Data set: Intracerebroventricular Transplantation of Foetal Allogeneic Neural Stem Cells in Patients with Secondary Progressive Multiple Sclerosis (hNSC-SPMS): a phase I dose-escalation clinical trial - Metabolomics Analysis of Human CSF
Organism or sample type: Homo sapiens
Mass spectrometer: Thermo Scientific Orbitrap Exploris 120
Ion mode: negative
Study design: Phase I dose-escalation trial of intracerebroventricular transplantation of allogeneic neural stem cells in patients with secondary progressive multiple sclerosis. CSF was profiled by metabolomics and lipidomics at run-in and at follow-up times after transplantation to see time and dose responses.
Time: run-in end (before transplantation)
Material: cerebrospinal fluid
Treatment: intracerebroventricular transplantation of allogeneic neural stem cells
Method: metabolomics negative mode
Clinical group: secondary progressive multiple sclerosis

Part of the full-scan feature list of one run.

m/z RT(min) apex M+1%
466.3102 2.69 1.3e5 -
293.1792 2.69 1.3e5 -
157.1234 2.69 1.3e5 -
256.2364 2.69 1.3e5 -
187.0976 2.69 1.3e5 -
257.1757 2.69 1.2e5 -
585.5286 2.69 1.1e5 -
156.9909 2.69 1.1e5 -
171.1027 2.69 1.1e5 -
112.0153 2.69 1.1e5 -
134.0472 2.69 1.0e5 -
474.3882 2.69 1.0e5 -
215.0328 2.69 9.4e4 -
159.0663 2.69 9.1e4 -
160.9374 2.69 9.0e4 -
433.3168 2.69 8.6e4 -
269.2487 2.69 7.9e4 -
110.9758 2.69 7.3e4 -
857.0932 2.69 9.5e5 60
101.0244 2.69 1.8e5 -
160.0378 2.69 1.5e5 -
126.9359 2.69 1.1e5 -
549.2897 2.69 1.0e5 -
826.1430 2.69 1.0e5 -
143.0714 2.69 9.8e4 -
261.9846 2.69 8.7e4 -
431.0872 2.69 4.8e5 -
201.9061 2.69 1.2e5 -
389.0765 2.70 5.9e5 29
463.0590 2.70 4.8e5 -
431.0327 2.70 3.7e5 -
524.1116 2.70 3.0e5 29
589.0862 2.70 2.8e5 -
587.1067 2.70 2.7e5 -
167.0201 2.70 2.5e5 -
536.3809 2.70 1.3e5 -
359.0475 2.70 1.1e5 -
885.1132 2.70 1.1e5 -
446.0844 2.70 7.0e4 -
367.2694 2.70 6.4e4 -
300.0256 2.70 9.6e5 -
521.1002 2.70 3.5e5 -
256.8463 2.70 8.9e4 -
649.0892 2.71 1.8e5 -
412.3433 2.71 1.4e5 -
651.0865 2.71 9.1e4 -
159.9424 2.71 8.1e4 -
597.0984 2.71 6.9e4 -
717.1052 2.71 8.8e5 52
789.0353 2.71 6.0e5 71
522.0833 2.71 4.2e5 -
248.0799 2.71 4.0e5 -
525.0590 2.71 7.7e4 -
649.1251 2.72 6.8e4 -
649.0524 2.72 7.9e4 -
808.1327 2.72 7.2e4 -
519.1035 2.73 1.4e6 -
834.1901 2.73 9.3e5 -
897.1837 2.73 9.1e5 78
900.1822 2.73 2.1e5 -
331.1588 2.73 1.3e5 -
365.0880 2.73 6.7e4 -
351.2307 2.73 4.3e5 -
951.1246 2.73 3.4e5 -
160.9368 2.73 1.1e5 -
557.4972 2.73 1.4e6 36
463.3277 2.73 5.7e5 25
748.1342 2.73 4.4e5 -
323.1895 2.73 3.5e5 -
439.2833 2.73 3.4e5 -
953.1237 2.73 2.9e5 61
361.2594 2.73 2.4e5 -
417.3221 2.73 2.2e5 -
125.9004 2.73 1.9e5 -
93.0207 2.73 1.6e5 -
285.1603 2.73 1.5e5 -
657.1019 2.73 1.1e5 -
365.2464 2.73 9.5e4 -
121.0296 2.73 8.4e4 -
367.1194 2.73 7.0e4 -
669.1749 2.73 6.5e4 -
896.1835 2.74 1.2e6 -
835.1879 2.74 7.9e5 56
136.8632 2.74 5.4e5 -
635.4744 2.74 5.1e5 37
309.2048 2.74 5.0e5 26
645.1304 2.74 4.5e5 54
701.5943 2.74 3.8e5 56
785.0538 2.74 3.2e5 48
685.1150 2.74 1.6e5 50
174.8871 2.74 9.1e4 -
789.0487 2.74 8.7e4 -
780.5725 2.74 8.7e4 -
171.8319 2.74 8.0e4 -
128.9330 2.74 7.3e4 -
833.1894 2.74 1.4e6 -
134.8947 2.74 1.3e6 -
373.0627 2.74 9.1e5 13
389.2926 2.74 5.2e5 -
412.3432 2.74 2.8e5 -
952.1256 2.74 2.5e5 -
243.0533 2.74 2.1e5 -
609.1536 2.74 2.0e5 -
167.8367 2.74 1.5e5 -
316.0798 2.74 1.3e5 -
413.3469 2.74 1.3e5 -
388.2986 2.74 1.1e5 -
673.1499 2.74 9.1e4 58
901.1804 2.74 8.7e4 -
167.0446 2.74 7.8e4 -
285.0831 2.74 7.6e4 -
372.0648 2.75 1.2e6 8
917.0604 2.75 1.2e5 -
522.1012 2.75 1.0e5 -
89.0421 2.75 7.7e4 -
300.0435 2.75 7.0e4 -
301.0233 2.75 4.8e5 -
725.0873 2.75 2.2e5 68
169.8338 2.75 1.3e5 -
729.0856 2.75 1.1e5 -
799.1251 2.75 1.0e5 -
505.0513 2.75 9.8e4 -
158.8710 2.75 6.6e4 -
520.1036 2.76 5.3e5 -
881.0831 2.76 2.8e5 71
599.0603 2.76 2.6e5 58
660.0764 2.76 2.6e5 65
92.0216 2.76 1.9e5 -
919.0585 2.76 8.7e4 -
194.9059 2.76 8.4e4 -
146.0346 2.76 7.5e4 -
633.0576 2.76 1.4e6 47
298.0464 2.76 5.7e5 -
891.2305 2.76 2.0e5 -
564.0887 2.76 1.8e5 -
241.0390 2.76 1.8e5 -
167.0201 2.76 1.4e5 -
613.0756 2.76 1.3e5 62
797.1268 2.76 1.2e5 -
132.9002 2.76 8.8e4 -
877.2155 2.77 7.2e5 69
561.0528 2.77 6.2e5 29
896.2069 2.77 5.8e5 40
892.2319 2.77 2.3e5 76
151.0064 2.77 1.4e5 -
93.0013 2.77 6.8e4 -
226.0616 2.77 6.7e4 -
215.0328 2.77 6.6e4 -
595.1018 2.77 6.9e5 58
302.9850 2.77 6.0e5 -
655.0503 2.77 5.3e5 58
451.0575 2.77 4.6e5 -
435.0454 2.77 3.7e5 -
387.0973 2.77 1.6e5 -
150.0092 2.77 1.4e5 -
201.9574 2.77 6.6e4 -
577.0843 2.78 1.3e6 34
112.9866 2.78 1.3e6 -
126.9647 2.78 8.7e5 -
449.0436 2.79 1.0e6 -
550.1273 2.79 7.3e5 -
119.9470 2.79 3.6e5 -
565.1638 2.79 2.8e5 -
277.0515 2.79 1.7e5 -
551.1480 2.79 1.1e6 -
683.1726 2.79 1.1e6 40
449.0978 2.79 5.9e5 -
603.1400 2.79 4.3e5 -
136.8917 2.79 3.9e5 -
135.8948 2.79 1.5e5 -
575.1091 2.80 9.6e5 46
579.0519 2.80 6.6e5 -
582.1175 2.80 5.4e5 -
551.1275 2.80 4.8e5 -
905.2291 2.80 2.4e5 -
445.0842 2.80 1.2e6 38
661.4897 2.80 7.4e5 -
583.5123 2.80 7.4e5 -
511.1145 2.80 6.7e5 -
727.6099 2.80 6.4e5 -
581.0499 2.80 2.7e5 -
311.1761 2.80 1.9e5 -
335.2205 2.81 4.2e5 -
470.2613 2.81 3.3e5 -
293.1793 2.81 2.4e5 -
588.3423 2.81 1.8e5 -
613.5414 2.82 2.3e5 -
248.0799 2.82 2.3e5 -
198.9316 2.82 1.2e5 -
149.0096 2.82 1.2e6 -
372.2756 2.82 1.1e6 37
593.3732 2.82 4.2e5 -
701.5213 2.82 4.0e5 -
733.0645 2.82 3.2e5 47
557.4787 2.82 2.8e5 -
449.2576 2.82 2.7e5 -
880.2144 2.82 2.5e5 -
873.1828 2.82 2.3e5 -
833.3480 2.82 2.2e5 -
589.3365 2.82 2.2e5 -
326.1878 2.82 2.1e5 -
92.0216 2.82 2.1e5 -
171.1027 2.82 1.6e5 -
534.3544 2.82 1.6e5 -
227.2017 2.82 1.4e5 -
618.4843 2.82 1.4e5 -
160.0377 2.82 1.3e5 -
535.4130 2.82 1.1e5 -
597.0992 2.82 1.0e5 -
894.2054 2.83 1.3e6 64
445.2393 2.83 5.1e5 -
923.3992 2.83 2.7e5 76
444.2451 2.83 2.6e5 -
172.9577 2.83 1.8e5 -
101.0244 2.83 1.3e5 -
425.0712 2.83 7.8e4 -
659.0270 2.83 1.2e6 54
68.9958 2.83 3.3e5 -
125.9004 2.83 2.4e5 -
417.3222 2.83 2.0e5 -
609.5101 2.83 1.8e5 -
678.5524 2.83 1.4e5 -
279.2329 2.84 6.8e5 14
785.0535 2.84 5.6e5 75
731.0665 2.84 4.9e5 71
595.1020 2.84 4.6e5 -
878.2157 2.84 4.2e5 -
879.2145 2.84 3.9e5 -
441.2631 2.84 2.6e5 -
423.0740 2.84 2.6e5 -
166.9937 2.84 2.4e5 -
821.1162 2.84 2.3e5 76
663.1048 2.84 2.3e5 -
636.1280 2.84 2.3e5 47
571.4948 2.84 1.7e5 -
892.2320 2.84 1.5e5 -
450.0433 2.84 1.4e5 -
861.0890 2.84 1.3e5 -
221.1214 2.84 3.1e5 -
594.3749 2.84 1.6e5 -
135.8948 2.84 1.3e5 -
357.1047 2.84 1.2e5 -
525.2016 2.84 1.1e5 -
92.0214 2.85 7.2e5 -
857.0931 2.85 4.6e5 58
92.0252 2.85 2.6e5 -
136.8917 2.85 4.2e5 -
805.1043 2.85 3.2e5 -
537.0777 2.85 3.1e5 -
611.3837 2.85 3.1e5 -
448.0641 2.85 2.6e5 -
128.0353 2.85 2.2e5 -
74.9908 2.86 1.3e6 -
225.0619 2.86 9.5e5 -
567.0884 2.86 6.4e5 40
155.0018 2.86 5.7e5 -
74.9900 2.86 5.0e5 -
136.8631 2.86 4.8e5 -
597.0809 2.86 3.9e5 -
337.2051 2.86 3.3e5 -
715.6094 2.86 3.1e5 -
312.1721 2.86 2.6e5 -
150.0092 2.86 2.6e5 -
777.3599 2.86 2.4e5 -
299.0987 2.86 8.3e5 -
227.0218 2.86 7.1e5 -
323.2204 2.86 5.7e5 -
433.0664 2.86 4.3e5 -
453.2711 2.86 4.0e5 -
446.0842 2.86 3.2e5 -
321.0626 2.86 3.1e5 -
885.5494 2.86 2.5e5 -
151.0065 2.86 2.1e5 -
315.0581 2.87 1.4e6 -
134.8946 2.87 1.1e6 -
275.0544 2.87 1.0e6 -
241.0392 2.87 9.3e5 -
571.5127 2.87 8.8e5 -
265.1479 2.87 6.8e5 -
285.0652 2.87 5.6e5 -
173.0251 2.87 5.3e5 -
431.0328 2.87 4.8e5 -
277.0514 2.87 4.6e5 -
300.0257 2.87 4.0e5 -
99.9257 2.87 3.2e5 -
624.1461 2.87 2.7e5 -
135.9710 2.87 2.7e5 -
116.9725 2.87 2.5e5 -
419.1516 2.87 2.2e5 -
160.9372 2.87 2.2e5 -
504.1218 2.87 1.1e6 -
671.1541 2.87 9.8e5 55
703.3408 2.87 9.6e5 35
611.1328 2.87 7.0e5 -
301.0233 2.87 5.8e5 -
225.0078 2.87 5.7e5 -
723.1076 2.87 4.7e5 -
677.5500 2.87 3.6e5 -
481.3023 2.87 3.5e5 -
519.3907 2.87 3.5e5 -
595.1560 2.87 3.5e5 -
930.1323 2.87 5.2e5 81
929.1325 2.87 4.9e5 -
551.1477 2.87 3.4e5 -
536.3807 2.87 2.5e5 -
103.0037 2.87 2.2e5 -
134.8947 2.88 1.1e6 -
367.2616 2.88 5.3e5 -
391.3059 2.88 3.8e5 -
589.3360 2.88 2.9e5 -
125.9003 2.88 2.0e5 -
803.1059 2.89 5.7e5 59
65.0145 2.89 3.4e5 -
733.0654 2.89 3.2e5 -
444.2453 2.89 3.2e5 -
465.3074 2.89 2.2e5 -
806.1041 2.89 1.4e5 -
583.4946 2.89 3.3e5 50
227.2017 2.89 2.4e5 -
128.0353 2.89 1.4e5 -
677.4486 2.89 1.1e5 -
579.0703 2.89 1.0e5 -
516.3911 2.89 9.5e4 -
253.2173 2.90 4.9e5 29
701.5942 2.90 4.8e5 42
407.2657 2.90 4.3e5 32
613.5414 2.90 4.2e5 -
617.4822 2.90 3.5e5 50
846.6215 2.90 3.0e5 34
611.3835 2.90 2.9e5 31
163.0401 2.90 2.5e5 -
479.3379 2.90 2.2e5 -
551.3624 2.90 1.6e5 -
171.1027 2.90 1.5e5 -
701.5214 2.90 8.1e5 54
627.5204 2.90 7.7e5 37
701.5029 2.90 2.9e5 53
641.5730 2.90 2.2e5 -
284.2677 2.90 1.8e5 -
450.2612 2.90 1.7e5 -
121.0296 2.90 1.3e5 -
701.5395 2.90 1.2e5 -
655.5345 2.90 9.7e4 -
473.3851 2.91 8.7e5 32
585.5104 2.91 4.0e5 52
803.6621 2.91 3.7e5 64
557.4787 2.91 1.8e5 -
281.2486 2.91 1.6e5 -
157.0870 2.91 8.4e4 -
533.3518 2.91 8.2e5 37
80.9168 2.91 5.2e5 -
845.6177 2.91 3.3e5 -
427.2003 2.91 1.8e5 -
405.2858 2.91 8.8e4 -
313.1646 2.91 7.6e4 -
283.2643 2.91 6.0e5 -
89.0244 2.91 4.3e5 -
609.5101 2.91 3.8e5 54
537.0778 2.91 2.9e5 50
611.3292 2.91 2.2e5 38
614.5445 2.91 2.2e5 -
449.2578 2.92 7.6e5 -
323.2204 2.92 3.9e5 -
613.0757 2.92 3.5e5 -
236.0963 2.92 3.1e5 -
953.1227 2.92 2.5e5 62
180.0336 2.92 1.7e5 -
103.0401 2.92 1.7e5 -
129.0557 2.92 1.7e5 -
93.0203 2.92 1.6e5 -
898.1523 2.92 1.5e5 -
92.0217 2.92 1.1e5 -
115.0401 2.92 1.1e5 -
881.0836 2.92 1.1e5 82
285.0832 2.92 9.2e4 -
446.0852 2.92 7.5e4 -
291.2000 2.92 6.8e4 -
371.0659 2.92 1.1e6 25
325.1844 2.92 1.0e6 -
748.1468 2.92 9.1e5 60
166.0405 2.92 7.6e5 -
134.8661 2.92 5.2e5 -
445.2391 2.92 3.9e5 25
929.1326 2.92 3.1e5 83
166.9937 2.92 2.7e5 -
536.3809 2.92 2.7e5 -
172.9579 2.92 2.5e5 -
677.5496 2.92 2.4e5 58
715.6100 2.92 2.0e5 -
470.2611 2.92 2.0e5 -
520.3936 2.92 1.5e5 -
956.1517 2.92 1.5e5 64
615.0730 2.92 1.2e5 -
469.2829 2.92 1.1e5 -
114.9493 2.92 1.0e5 -
841.1589 2.92 8.3e4 -
432.0320 2.92 7.6e4 -
587.3394 2.93 4.7e5 38
575.1054 2.93 2.3e5 -
441.2631 2.93 1.6e5 -
